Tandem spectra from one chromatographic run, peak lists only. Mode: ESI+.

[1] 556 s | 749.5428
```
81.0306 = 0.37
87.0421 = 0.58
99.0793 = 0.48
108.0883 = 0.31
115.0742 = 0.52
117.0919 = 1.00
137.1073 = 0.53
157.1214 = 0.53
166.1268 = 0.53
175.1323 = 0.88
186.1283 = 0.33
195.1490 = 0.27
233.1752 = 0.64
273.2090 = 0.27
291.2162 = 0.55
505.3354 = 0.33
621.4265 = 0.30
747.4951 = 0.40
```

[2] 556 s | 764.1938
```
99.0810 = 0.21
101.0721 = 0.12
108.0848 = 0.09
117.0891 = 0.17
157.1237 = 0.18
175.1327 = 0.14
186.1259 = 0.10
206.1427 = 0.09
233.1719 = 0.13
235.1616 = 0.15
305.8800 = 0.09
409.2728 = 0.10
467.3068 = 0.14
760.5435 = 0.12
762.1938 = 0.10
762.5207 = 0.87
762.6403 = 0.11
764.1961 = 1.00
```

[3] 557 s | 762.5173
```
87.0435 = 0.12
99.0796 = 0.13
101.0704 = 0.13
117.0892 = 0.16
157.1224 = 0.20
175.1356 = 0.08
206.1389 = 0.20
233.1757 = 0.08
235.1554 = 0.09
264.1828 = 0.14
306.2042 = 0.08
325.2215 = 0.11
389.2493 = 0.10
739.5127 = 0.08
760.0292 = 0.24
760.5410 = 0.21
760.8857 = 0.14
762.5141 = 1.00
```

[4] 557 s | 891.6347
```
117.0916 = 1.00
175.1319 = 0.41
176.1383 = 0.22
186.1245 = 0.29
215.1447 = 0.19
233.1718 = 0.38
244.1683 = 0.32
270.7129 = 0.26
273.1864 = 0.38
291.2210 = 0.21
302.2130 = 0.18
389.2592 = 0.20
447.2929 = 0.24
679.4592 = 0.18
737.5048 = 0.24
738.5081 = 0.18
853.5840 = 0.26
889.6607 = 0.33
```

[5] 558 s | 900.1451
```
81.0302 = 0.20
117.0906 = 0.39
157.1232 = 0.11
186.1256 = 0.09
233.1735 = 0.21
389.2498 = 0.10
429.2904 = 0.09
447.2963 = 0.10
505.3385 = 0.12
621.4206 = 0.14
732.6476 = 0.21
732.6909 = 0.09
734.6653 = 0.09
737.4976 = 0.12
815.0357 = 0.14
897.6103 = 0.12
897.6739 = 0.21
900.1409 = 1.00
```

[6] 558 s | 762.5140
```
87.0429 = 0.16
99.0801 = 0.17
101.0697 = 0.20
117.0936 = 0.20
157.1213 = 0.29
175.1293 = 0.15
215.1441 = 0.14
233.1743 = 0.24
255.1600 = 0.12
380.2436 = 0.13
466.3044 = 0.12
505.3320 = 0.14
583.3947 = 0.12
679.4554 = 0.13
737.5012 = 0.13
760.0339 = 0.36
760.5482 = 0.33
762.5202 = 1.00
```

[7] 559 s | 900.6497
```
87.0427 = 0.12
99.0798 = 0.11
117.0916 = 0.26
175.1363 = 0.10
244.1713 = 0.13
389.2558 = 0.12
447.2959 = 0.11
505.3403 = 0.10
563.3763 = 0.11
621.4127 = 0.12
732.6506 = 0.13
853.5880 = 0.10
897.6530 = 0.15
898.1703 = 0.11
898.6912 = 0.19
898.9689 = 0.10
899.1396 = 0.10
900.6473 = 1.00
```

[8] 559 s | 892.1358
```
99.0790 = 0.18
101.0962 = 0.25
115.0741 = 0.27
117.0906 = 1.00
175.1319 = 0.63
186.1241 = 0.35
215.1474 = 0.63
233.1710 = 0.33
244.1660 = 0.49
273.1847 = 0.37
291.2174 = 0.18
302.2080 = 0.38
331.2291 = 0.24
360.2517 = 0.20
447.2945 = 0.22
621.4243 = 0.21
737.5051 = 0.20
889.6611 = 0.27
```

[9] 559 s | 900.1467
```
87.0430 = 0.17
99.0788 = 0.08
117.0922 = 0.16
175.1360 = 0.18
244.1657 = 0.09
273.1906 = 0.09
291.2183 = 0.09
447.2904 = 0.12
506.3390 = 0.10
679.4573 = 0.13
732.6489 = 0.15
737.4984 = 0.20
795.5414 = 0.15
853.6013 = 0.14
892.6342 = 0.08
897.6165 = 0.12
897.6625 = 0.18
900.1484 = 1.00
```

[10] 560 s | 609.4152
```
81.0306 = 0.06
117.0903 = 0.07
175.1345 = 0.08
185.1167 = 0.03
233.1784 = 0.06
244.1667 = 0.04
247.8342 = 0.05
283.2585 = 0.03
291.2191 = 0.03
302.2090 = 0.05
302.7157 = 0.05
305.8687 = 0.06
306.2023 = 0.05
380.2314 = 0.03
389.2479 = 0.04
447.2905 = 0.04
563.3823 = 0.03
609.4124 = 1.00
```

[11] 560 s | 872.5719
```
87.0428 = 0.09
117.0872 = 0.04
207.1279 = 0.03
233.1798 = 0.03
460.2206 = 0.07
533.2538 = 0.19
534.2565 = 0.08
535.2514 = 0.04
592.2720 = 0.13
593.2749 = 0.37
594.2747 = 0.09
595.2847 = 0.04
612.4149 = 0.03
849.5775 = 0.06
850.0828 = 0.05
870.1037 = 0.25
870.6035 = 0.24
872.5760 = 1.00
```

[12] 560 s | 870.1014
```
87.0430 = 0.24
99.0789 = 0.08
117.0919 = 0.27
175.1337 = 0.14
200.1225 = 0.07
203.1349 = 0.09
207.1227 = 0.17
365.1371 = 0.10
459.2142 = 0.13
533.2557 = 0.59
534.2469 = 0.13
592.2714 = 0.24
593.2745 = 1.00
594.2776 = 0.41
849.5727 = 0.22
850.0698 = 0.19
850.5904 = 0.15
870.1017 = 0.59
```

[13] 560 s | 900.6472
```
81.0311 = 0.09
87.0440 = 0.08
115.0743 = 0.07
117.0898 = 0.21
175.1353 = 0.13
233.1755 = 0.18
255.1565 = 0.08
389.2581 = 0.12
447.2904 = 0.10
505.3340 = 0.10
563.3855 = 0.08
621.4151 = 0.09
679.4581 = 0.13
737.5005 = 0.07
841.5814 = 0.07
897.6566 = 0.10
898.6703 = 0.11
900.6483 = 1.00
```

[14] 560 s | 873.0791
```
87.0429 = 0.11
460.2170 = 0.05
461.2275 = 0.04
525.3437 = 0.04
533.2545 = 0.23
534.2597 = 0.09
583.3892 = 0.04
592.2665 = 0.12
593.2737 = 0.32
594.2815 = 0.14
595.2816 = 0.05
849.5862 = 0.14
850.0686 = 0.08
870.1022 = 0.24
870.5992 = 0.34
871.1113 = 0.16
871.5760 = 0.46
873.0797 = 1.00
```

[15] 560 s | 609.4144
```
117.0887 = 0.07
149.1417 = 0.02
175.1379 = 0.03
189.1096 = 0.02
228.8183 = 0.02
233.1756 = 0.04
244.1662 = 0.03
247.8226 = 0.03
380.2100 = 0.02
389.2553 = 0.04
409.2680 = 0.05
429.2899 = 0.02
447.2999 = 0.04
448.2920 = 0.02
467.8236 = 0.02
505.3378 = 0.03
606.3536 = 0.02
609.4128 = 1.00
```

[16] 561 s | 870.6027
```
87.0439 = 0.85
99.0788 = 0.18
117.0920 = 0.15
175.1306 = 0.11
207.1243 = 0.13
533.2582 = 0.43
534.2615 = 0.14
592.2776 = 0.18
593.2750 = 0.84
594.2769 = 0.24
849.5776 = 0.31
850.0802 = 0.24
850.5864 = 0.20
867.5483 = 0.12
867.6246 = 0.19
868.1124 = 0.19
868.6290 = 0.11
870.6021 = 1.00
```

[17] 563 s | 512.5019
```
160.9857 = 0.08
188.9324 = 0.08
242.2501 = 0.16
243.0442 = 0.08
252.2700 = 0.20
270.2839 = 0.22
288.2887 = 0.14
302.1667 = 0.09
302.3162 = 0.10
333.1039 = 0.08
437.2845 = 0.09
476.4824 = 0.20
494.4951 = 0.64
495.4942 = 0.35
509.4615 = 0.17
509.5460 = 0.16
510.4361 = 0.09
512.5089 = 1.00
```

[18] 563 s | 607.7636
```
81.0308 = 0.77
99.0776 = 0.83
175.1344 = 0.76
186.1269 = 0.75
233.1776 = 0.68
247.8327 = 0.60
267.1793 = 0.81
313.1990 = 0.54
314.1960 = 0.69
380.2433 = 0.55
389.2567 = 0.68
409.2682 = 0.49
505.3323 = 0.67
587.4977 = 0.59
604.4078 = 1.00
605.3807 = 0.50
605.4305 = 0.51
605.4943 = 0.50
```

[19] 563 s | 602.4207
```
81.0316 = 0.69
101.0958 = 0.56
117.0909 = 0.97
175.1331 = 1.00
186.1239 = 0.69
215.1474 = 0.33
244.1693 = 0.69
247.8277 = 0.39
248.1644 = 0.46
267.1751 = 0.47
273.1792 = 0.38
302.2073 = 0.41
325.2235 = 0.39
331.2254 = 0.33
365.1432 = 0.32
448.2943 = 0.31
467.3107 = 0.32
525.3485 = 0.36
```

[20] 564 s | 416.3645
```
80.9471 = 0.06
83.0841 = 0.03
97.0996 = 0.03
123.0789 = 0.07
143.0710 = 0.02
150.0675 = 0.14
151.0752 = 0.64
152.0788 = 0.13
153.0814 = 0.02
164.0788 = 0.04
175.1010 = 0.02
177.0915 = 0.04
191.1082 = 0.19
205.1263 = 0.05
311.2320 = 0.02
414.2977 = 0.04
414.3306 = 0.02
416.3649 = 1.00
```

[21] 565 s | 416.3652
```
151.0759 = 0.64
152.0816 = 0.09
162.0689 = 0.04
163.1108 = 0.05
168.0522 = 0.06
175.1425 = 0.03
177.0944 = 0.06
191.1052 = 0.26
192.1166 = 0.03
194.1095 = 0.03
220.1413 = 0.03
233.1287 = 0.04
318.2128 = 0.03
341.2880 = 0.04
376.3051 = 0.03
410.7787 = 0.05
414.2902 = 0.06
416.3651 = 1.00
```

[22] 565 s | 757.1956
```
87.0419 = 0.36
99.0787 = 0.84
115.0764 = 0.42
117.0906 = 1.00
157.1210 = 0.50
175.1319 = 0.42
233.1745 = 0.39
325.2177 = 0.41
389.2470 = 0.40
409.2679 = 0.43
438.2934 = 0.59
447.2972 = 0.53
467.3150 = 0.63
505.3333 = 0.56
583.3982 = 0.35
679.4716 = 0.70
680.4644 = 0.38
737.5006 = 0.58
```

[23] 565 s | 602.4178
```
117.0910 = 0.46
157.1203 = 0.60
175.1330 = 0.69
186.1232 = 0.69
215.1473 = 0.57
247.8259 = 0.50
273.1878 = 0.65
302.7074 = 0.42
313.2023 = 0.45
389.2534 = 0.59
409.2660 = 0.79
438.2875 = 0.52
447.3021 = 1.00
467.3061 = 0.62
505.3345 = 0.71
563.3701 = 0.61
585.4920 = 0.55
600.4585 = 0.46
```

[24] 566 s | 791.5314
```
115.0744 = 0.09
157.1240 = 0.11
177.1152 = 0.06
215.1555 = 0.05
227.2028 = 0.09
233.1741 = 0.07
235.1751 = 0.05
309.2058 = 0.05
487.3168 = 0.06
621.4227 = 0.05
643.4387 = 0.05
747.4944 = 0.08
769.0299 = 0.06
788.5368 = 0.11
789.0596 = 0.10
789.5544 = 0.28
790.0151 = 0.06
791.5320 = 1.00
```

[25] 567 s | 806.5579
```
87.0454 = 0.08
117.0873 = 0.16
157.1235 = 0.14
166.1327 = 0.04
175.1344 = 0.08
186.1282 = 0.07
233.1747 = 0.16
244.1643 = 0.05
313.1910 = 0.04
316.2171 = 0.05
316.7134 = 0.05
791.6349 = 0.05
802.6052 = 0.10
803.5128 = 0.04
803.6026 = 0.07
804.0779 = 0.14
804.5920 = 0.16
806.5585 = 1.00
```

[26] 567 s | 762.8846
```
81.0318 = 0.20
101.0690 = 0.33
157.1244 = 0.16
175.1288 = 0.16
244.1709 = 0.18
306.2024 = 0.19
325.2179 = 0.17
337.1094 = 0.18
389.2497 = 0.18
438.2941 = 0.17
496.3333 = 0.19
505.3336 = 0.16
554.3757 = 0.19
621.4142 = 0.18
679.4613 = 0.16
737.5065 = 0.27
757.1997 = 0.16
762.8774 = 1.00
```

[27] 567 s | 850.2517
```
223.0652 = 0.34
225.0418 = 0.41
267.0036 = 0.25
281.0514 = 0.32
285.0099 = 0.47
299.0615 = 0.68
355.0690 = 0.84
356.0681 = 0.59
359.0295 = 0.39
371.1016 = 1.00
372.1034 = 0.26
373.0966 = 0.22
429.0941 = 0.24
445.1208 = 0.25
446.1180 = 0.18
846.6324 = 0.25
847.6183 = 0.20
850.2606 = 0.24
```

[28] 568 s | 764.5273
```
101.0703 = 0.07
117.0904 = 0.17
175.1361 = 0.06
244.1669 = 0.05
267.1758 = 0.06
325.8880 = 0.07
438.2847 = 0.05
447.2896 = 0.11
496.3296 = 0.06
496.8363 = 0.05
563.3769 = 0.05
583.3871 = 0.05
679.4554 = 0.07
737.4959 = 0.10
762.5336 = 0.16
762.8760 = 0.20
763.0095 = 0.09
764.5280 = 1.00
```

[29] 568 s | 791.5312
```
99.0804 = 0.11
117.0881 = 0.09
157.1213 = 0.20
158.1271 = 0.14
175.1332 = 0.07
206.1437 = 0.08
216.1676 = 0.08
233.1742 = 0.09
235.1588 = 0.13
291.2122 = 0.08
769.0240 = 0.15
769.5382 = 0.12
787.5119 = 0.10
787.5532 = 0.07
788.5319 = 0.11
789.0560 = 0.39
789.5616 = 0.33
791.5336 = 1.00
```

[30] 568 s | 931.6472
```
117.0886 = 0.06
157.1222 = 0.03
175.1334 = 0.08
233.1771 = 0.06
313.2067 = 0.04
389.2458 = 0.02
429.2796 = 0.03
505.3380 = 0.03
563.3715 = 0.03
679.4797 = 0.02
795.5481 = 0.04
920.6458 = 0.04
927.6631 = 0.03
928.6414 = 0.04
928.9896 = 0.03
929.1644 = 0.07
929.6713 = 0.14
931.6475 = 1.00
```

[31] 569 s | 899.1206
```
87.0432 = 0.95
117.0896 = 0.17
157.1254 = 0.12
197.1192 = 0.11
203.1240 = 0.15
313.1972 = 0.15
795.5582 = 0.15
816.0591 = 0.13
841.5872 = 0.15
842.2460 = 0.25
842.5864 = 0.15
850.5815 = 0.13
878.5933 = 0.26
879.0972 = 0.29
879.5980 = 0.18
896.6497 = 0.27
897.1544 = 0.30
899.1207 = 1.00
```

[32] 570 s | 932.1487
```
115.0743 = 0.02
117.0904 = 0.04
175.1335 = 0.04
233.1784 = 0.03
447.2914 = 0.02
505.3386 = 0.03
622.4256 = 0.02
737.5013 = 0.03
795.5364 = 0.03
853.5957 = 0.02
921.1464 = 0.03
928.1680 = 0.03
928.6703 = 0.02
929.1619 = 0.17
929.6686 = 0.17
930.1683 = 0.10
930.6442 = 0.17
932.1459 = 1.00
```

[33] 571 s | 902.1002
```
87.0433 = 0.11
176.1394 = 0.02
203.1291 = 0.02
229.1454 = 0.02
233.1751 = 0.02
255.1588 = 0.02
258.1686 = 0.02
261.1721 = 0.02
878.5964 = 0.09
879.1010 = 0.05
879.6049 = 0.04
898.9565 = 0.02
899.1230 = 0.34
899.2709 = 0.02
899.6231 = 0.35
899.9496 = 0.03
900.1252 = 0.17
902.1019 = 1.00
```

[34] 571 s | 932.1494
```
117.0907 = 0.04
175.1318 = 0.03
215.1467 = 0.03
233.1709 = 0.02
291.2205 = 0.02
505.3439 = 0.02
563.3730 = 0.03
621.4232 = 0.03
737.5056 = 0.02
853.5813 = 0.03
911.6270 = 0.02
928.1483 = 0.02
928.6660 = 0.05
929.1656 = 0.18
929.6715 = 0.17
930.1722 = 0.13
930.6362 = 0.12
932.1479 = 1.00
```

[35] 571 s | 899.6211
```
87.0432 = 0.75
117.0914 = 0.10
175.1317 = 0.10
233.1736 = 0.10
261.1649 = 0.10
337.1035 = 0.08
841.5865 = 0.10
841.9034 = 0.08
842.2653 = 0.08
850.0812 = 0.09
850.5910 = 0.10
878.5906 = 0.29
879.0970 = 0.34
879.5972 = 0.10
896.6479 = 0.22
897.1384 = 0.19
897.6436 = 0.18
899.6301 = 1.00
```

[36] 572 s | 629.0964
```
81.0301 = 0.05
117.0906 = 0.07
186.1248 = 0.06
215.1463 = 0.04
244.1656 = 0.05
247.8321 = 0.06
248.1640 = 0.03
267.1804 = 0.07
273.1905 = 0.03
325.2193 = 0.03
344.9040 = 0.03
505.3388 = 0.04
563.3730 = 0.04
625.5035 = 0.05
626.5004 = 0.06
627.4374 = 0.03
627.5120 = 0.05
629.0965 = 1.00
```

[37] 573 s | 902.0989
```
87.0430 = 0.10
101.0954 = 0.02
117.0918 = 0.02
203.1267 = 0.04
229.1453 = 0.03
849.5815 = 0.03
855.5931 = 0.04
878.5948 = 0.11
879.0937 = 0.10
879.5956 = 0.07
880.0927 = 0.03
898.9569 = 0.03
899.0334 = 0.04
899.1234 = 0.24
899.2811 = 0.03
899.6214 = 0.22
900.1235 = 0.19
902.1011 = 1.00
```

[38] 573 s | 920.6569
```
99.0789 = 0.36
101.0950 = 0.36
115.0755 = 0.44
117.0904 = 1.00
175.1333 = 0.97
215.1461 = 0.36
233.1778 = 0.62
244.1684 = 0.58
273.1900 = 0.42
302.2094 = 0.50
447.3028 = 0.36
621.4124 = 0.34
677.9629 = 0.36
679.4503 = 0.33
789.9906 = 0.44
916.6219 = 0.44
917.1337 = 0.63
917.6215 = 0.31
```

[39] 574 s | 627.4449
```
81.0308 = 0.29
99.0811 = 0.31
117.0919 = 0.53
175.1328 = 0.47
186.1255 = 0.37
215.1439 = 0.35
228.8200 = 0.27
233.1778 = 0.29
244.1644 = 0.29
247.8308 = 0.25
267.1792 = 0.61
325.2202 = 0.26
389.2542 = 0.29
447.2930 = 0.37
505.3320 = 0.24
563.3766 = 0.24
621.4166 = 0.26
625.4991 = 1.00
```

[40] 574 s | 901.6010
```
81.0305 = 0.04
87.0437 = 0.17
313.2012 = 0.03
313.7249 = 0.03
316.2082 = 0.03
399.2394 = 0.02
764.5248 = 0.03
878.5964 = 0.14
879.0966 = 0.04
879.6086 = 0.04
897.5929 = 0.03
897.6727 = 0.05
898.6549 = 0.03
899.0497 = 0.03
899.1224 = 0.31
899.6226 = 0.41
899.9609 = 0.06
901.5988 = 1.00
```

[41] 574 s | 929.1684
```
87.0442 = 0.14
117.0924 = 0.11
302.2116 = 0.09
302.7147 = 0.09
337.1054 = 0.11
389.2534 = 0.19
505.3289 = 0.18
563.3785 = 0.28
621.4207 = 0.29
622.4214 = 0.10
679.4607 = 0.18
737.5020 = 0.27
738.5171 = 0.09
795.5388 = 0.12
796.5477 = 0.11
853.5800 = 0.17
911.6281 = 0.14
929.1663 = 1.00
```

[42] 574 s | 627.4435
```
87.0430 = 0.31
117.0897 = 0.69
157.1024 = 0.28
186.1231 = 0.43
215.1426 = 0.32
233.1733 = 0.33
247.8314 = 0.34
267.1770 = 0.32
286.8503 = 0.24
325.2183 = 0.29
389.2513 = 0.41
438.2903 = 0.23
447.2884 = 0.23
505.3335 = 0.26
563.3787 = 0.24
621.4219 = 0.58
625.3887 = 0.38
625.4995 = 1.00
```

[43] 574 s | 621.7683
```
117.0882 = 0.27
157.1231 = 0.30
215.1439 = 0.34
228.8200 = 0.28
244.1662 = 0.25
247.8317 = 0.28
248.1680 = 0.32
267.1779 = 0.22
273.1847 = 0.20
305.8757 = 0.19
351.2275 = 0.20
389.2552 = 0.28
447.2974 = 0.32
467.3146 = 0.24
505.3233 = 0.25
619.3751 = 1.00
619.4341 = 0.56
619.4825 = 0.29
```

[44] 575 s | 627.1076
```
117.0920 = 0.63
175.1320 = 0.52
186.1228 = 0.67
215.1472 = 0.52
244.1664 = 0.49
247.8291 = 0.58
267.1783 = 0.58
273.1924 = 0.49
305.8711 = 0.39
389.2534 = 0.50
409.2655 = 0.50
447.2898 = 0.51
505.3351 = 0.71
513.2529 = 0.34
563.3651 = 0.34
621.4250 = 0.63
625.3832 = 0.86
625.4980 = 1.00
```

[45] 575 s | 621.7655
```
81.0295 = 0.18
101.0947 = 0.31
117.0901 = 0.29
175.1330 = 0.23
186.1232 = 0.31
215.1431 = 0.31
233.1736 = 0.22
247.8294 = 0.34
267.1735 = 0.22
302.2094 = 0.37
380.2444 = 0.21
390.2558 = 0.18
409.2688 = 0.23
447.2899 = 0.47
505.3326 = 0.19
619.3660 = 1.00
619.4367 = 0.63
619.5229 = 0.18
```

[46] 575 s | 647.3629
```
81.0354 = 0.06
99.0808 = 0.03
115.0730 = 0.03
117.0888 = 0.03
227.2029 = 0.04
311.3205 = 0.03
337.0422 = 0.03
337.1041 = 1.00
338.1031 = 0.11
339.0973 = 0.03
395.9305 = 0.03
455.2461 = 0.03
477.3883 = 0.03
618.4133 = 0.03
644.4578 = 0.03
644.4860 = 0.03
645.4776 = 0.05
647.3644 = 0.61
```

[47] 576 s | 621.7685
```
81.0303 = 0.35
99.0793 = 0.22
115.0760 = 0.22
117.0909 = 0.50
157.1178 = 0.18
175.1325 = 0.27
186.1240 = 0.21
215.1457 = 0.40
244.1686 = 0.25
247.8328 = 0.39
248.1672 = 0.30
273.1866 = 0.23
302.2091 = 0.22
380.2467 = 0.19
438.7874 = 0.19
447.2945 = 0.35
619.3670 = 1.00
619.4330 = 0.34
```

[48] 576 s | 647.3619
```
102.0718 = 0.02
108.0854 = 0.02
116.9571 = 0.02
117.9651 = 0.03
313.1764 = 0.02
337.1055 = 1.00
338.1055 = 0.14
339.1227 = 0.02
365.1336 = 0.04
377.3159 = 0.02
587.5527 = 0.02
644.4648 = 0.03
644.5648 = 0.02
645.3615 = 0.02
645.4251 = 0.02
645.5005 = 0.03
645.5627 = 0.02
647.3644 = 0.36
```

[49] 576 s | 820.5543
```
87.0448 = 0.10
101.0963 = 0.08
115.0738 = 0.08
117.0871 = 0.07
157.1245 = 0.12
264.1781 = 0.08
763.5310 = 0.08
764.1985 = 0.16
764.5328 = 0.15
764.8701 = 0.08
797.5423 = 0.09
816.0552 = 0.13
816.5560 = 0.12
817.0670 = 0.14
817.5656 = 0.07
818.0709 = 0.21
818.5806 = 0.39
820.5512 = 1.00
```

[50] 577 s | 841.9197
```
87.0427 = 0.10
117.0897 = 0.15
186.1243 = 0.07
337.1044 = 0.09
429.2888 = 0.09
467.3143 = 0.10
496.3333 = 0.07
525.3498 = 0.10
525.8538 = 0.08
583.8983 = 0.08
737.5038 = 0.07
783.5453 = 0.09
783.8658 = 0.09
796.5490 = 0.07
839.5925 = 0.07
839.9304 = 0.24
840.2700 = 0.43
841.9146 = 1.00
```

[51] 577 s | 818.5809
```
81.0316 = 0.11
99.0796 = 0.12
157.1232 = 0.13
337.1097 = 0.11
535.2688 = 0.15
537.2787 = 0.13
764.5278 = 0.19
764.8629 = 0.40
765.2057 = 0.13
797.5737 = 0.13
798.0573 = 0.15
814.5498 = 0.29
815.0356 = 0.39
815.5644 = 1.00
816.0510 = 0.40
816.5733 = 0.39
817.0719 = 0.14
818.5759 = 0.41
```

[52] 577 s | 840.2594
```
87.0432 = 0.27
117.0915 = 0.35
175.1316 = 0.34
337.1105 = 0.23
447.2946 = 0.26
496.8302 = 0.22
505.3408 = 0.23
525.3587 = 0.23
525.8633 = 0.27
737.5024 = 0.37
795.5458 = 0.35
836.0779 = 0.58
836.5873 = 0.86
837.0200 = 0.22
837.0722 = 0.32
837.5908 = 0.45
838.2767 = 0.24
840.2597 = 1.00
```

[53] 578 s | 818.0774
```
81.0308 = 0.14
117.0913 = 0.25
137.1085 = 0.15
157.1220 = 0.37
175.1312 = 0.17
535.2739 = 0.36
536.2864 = 0.17
764.2155 = 0.18
764.5265 = 0.29
797.5460 = 0.38
798.0412 = 0.15
814.5613 = 0.67
815.0386 = 0.74
815.5637 = 0.85
815.9892 = 0.14
816.0656 = 1.00
816.5696 = 0.35
818.0786 = 0.70
```

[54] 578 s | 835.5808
```
81.0294 = 0.16
87.0431 = 0.21
99.0817 = 0.17
101.0971 = 0.23
117.0902 = 0.20
157.1189 = 0.20
175.1354 = 0.26
233.1719 = 0.15
325.2188 = 0.12
409.2710 = 0.12
438.2922 = 0.20
447.2980 = 0.12
467.3111 = 0.13
783.5352 = 0.12
795.5396 = 0.16
833.1135 = 0.14
833.6044 = 0.21
835.5767 = 1.00
```

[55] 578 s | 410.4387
```
109.1008 = 0.04
175.0312 = 0.03
179.1063 = 0.04
186.1914 = 0.09
245.0972 = 0.03
256.2613 = 0.03
265.1927 = 0.04
282.3243 = 0.04
285.2850 = 0.04
345.3080 = 0.03
357.1279 = 0.04
363.1539 = 0.04
368.3831 = 0.04
373.1860 = 0.04
407.9540 = 0.03
408.2450 = 0.04
408.3419 = 0.03
410.4371 = 1.00
```

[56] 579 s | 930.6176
```
87.0438 = 0.12
117.0898 = 0.05
233.1751 = 0.05
505.3368 = 0.08
563.3799 = 0.06
621.4243 = 0.05
679.4619 = 0.08
795.5377 = 0.05
853.5856 = 0.06
880.6211 = 0.04
907.6150 = 0.07
908.1240 = 0.07
926.6747 = 0.06
927.1946 = 0.05
927.6857 = 0.07
928.1414 = 0.36
928.6449 = 0.36
930.6223 = 1.00
```

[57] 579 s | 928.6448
```
87.0428 = 0.82
117.0917 = 0.35
157.1054 = 0.30
175.1321 = 0.31
447.2954 = 0.33
505.3458 = 0.41
563.3719 = 0.22
621.4138 = 0.32
679.4608 = 0.56
680.4694 = 0.19
737.4995 = 0.39
853.5981 = 0.18
907.6304 = 0.24
908.1265 = 0.43
911.5958 = 0.17
925.6670 = 0.32
926.6920 = 0.22
928.6423 = 1.00
```

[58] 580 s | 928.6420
```
81.0294 = 0.11
87.0432 = 0.59
99.0794 = 0.25
117.0894 = 0.26
186.1223 = 0.12
203.1303 = 0.24
360.2570 = 0.12
621.4197 = 0.15
679.4594 = 0.23
795.5324 = 0.12
907.6320 = 0.28
908.1213 = 0.41
908.6114 = 0.54
909.1318 = 0.16
925.6707 = 0.42
926.1692 = 0.21
926.6918 = 0.50
928.6467 = 1.00
```

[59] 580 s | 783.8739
```
87.0430 = 0.39
117.0914 = 0.20
175.1325 = 0.16
203.1274 = 0.12
287.1850 = 0.13
305.8772 = 0.12
329.1923 = 0.13
432.2833 = 0.10
445.2348 = 0.20
485.2940 = 0.10
506.3323 = 0.13
720.6539 = 0.11
780.5199 = 0.13
781.2045 = 0.29
781.5504 = 0.37
781.8773 = 0.43
782.2274 = 0.47
783.8696 = 1.00
```

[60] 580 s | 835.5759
```
87.0440 = 0.09
99.0802 = 0.09
117.0919 = 0.12
157.1212 = 0.14
175.1324 = 0.11
267.1797 = 0.09
305.8685 = 0.11
389.2556 = 0.09
467.8085 = 0.11
496.3351 = 0.11
525.3481 = 0.17
554.3705 = 0.09
563.3781 = 0.09
612.4150 = 0.09
679.4542 = 0.10
833.0950 = 0.11
833.5978 = 0.13
835.5763 = 1.00
```

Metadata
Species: Homo sapiens
Mass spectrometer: maXis
Preparation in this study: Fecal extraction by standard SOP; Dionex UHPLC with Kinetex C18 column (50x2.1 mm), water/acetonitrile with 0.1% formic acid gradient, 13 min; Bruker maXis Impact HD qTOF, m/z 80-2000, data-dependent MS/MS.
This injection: material: feces
Project: Danone fermentation study
